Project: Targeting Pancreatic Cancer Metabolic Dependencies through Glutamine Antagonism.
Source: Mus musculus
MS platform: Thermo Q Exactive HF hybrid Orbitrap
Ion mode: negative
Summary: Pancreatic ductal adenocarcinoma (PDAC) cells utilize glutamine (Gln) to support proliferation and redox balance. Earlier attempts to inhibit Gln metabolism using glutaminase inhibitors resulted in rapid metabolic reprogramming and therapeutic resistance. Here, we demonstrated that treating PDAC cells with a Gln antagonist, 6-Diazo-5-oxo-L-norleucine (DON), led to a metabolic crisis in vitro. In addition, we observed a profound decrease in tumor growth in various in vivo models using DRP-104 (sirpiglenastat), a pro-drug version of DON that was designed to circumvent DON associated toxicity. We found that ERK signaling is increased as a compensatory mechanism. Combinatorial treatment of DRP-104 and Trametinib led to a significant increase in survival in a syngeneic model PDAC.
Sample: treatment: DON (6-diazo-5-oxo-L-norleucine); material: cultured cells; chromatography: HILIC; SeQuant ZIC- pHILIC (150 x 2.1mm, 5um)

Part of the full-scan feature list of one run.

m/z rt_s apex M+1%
77.9923 167 5.2e4 -
321.1695 167 4.6e4 -
291.1230 167 3.5e4 -
215.1644 167 3.4e4 -
152.9944 167 3.4e4 -
365.1166 167 3.0e4 -
435.2501 169 1.7e5 -
619.2864 169 1.5e5 -
78.0148 169 8.7e4 -
215.9695 169 7.8e4 -
121.8991 169 7.8e4 -
91.0050 169 5.0e4 -
121.9430 169 4.7e4 -
496.2667 169 4.7e4 -
421.2710 169 4.5e4 -
330.9490 169 4.4e4 -
187.1330 169 4.1e4 -
252.0997 169 3.3e4 -
569.3629 169 2.9e4 -
502.2926 169 2.8e4 -
765.5073 169 2.7e4 -
301.2739 169 2.6e4 -
437.2851 170 1.2e5 -
121.8963 170 1.1e5 -
583.3429 170 9.3e4 -
585.3588 170 4.4e4 -
166.0931 170 2.9e4 -
223.1329 170 2.9e4 -
494.2510 172 6.5e4 -
270.1160 172 5.8e4 -
225.0760 172 4.1e4 -
196.0242 172 3.3e4 -
277.1076 172 3.3e4 -
500.2764 173 8.0e4 -
166.0395 173 4.6e4 -
570.3751 173 3.2e4 -
173.1174 173 2.8e4 -
409.2346 175 1.6e5 27
226.1804 175 7.2e4 -
149.0083 175 5.8e4 -
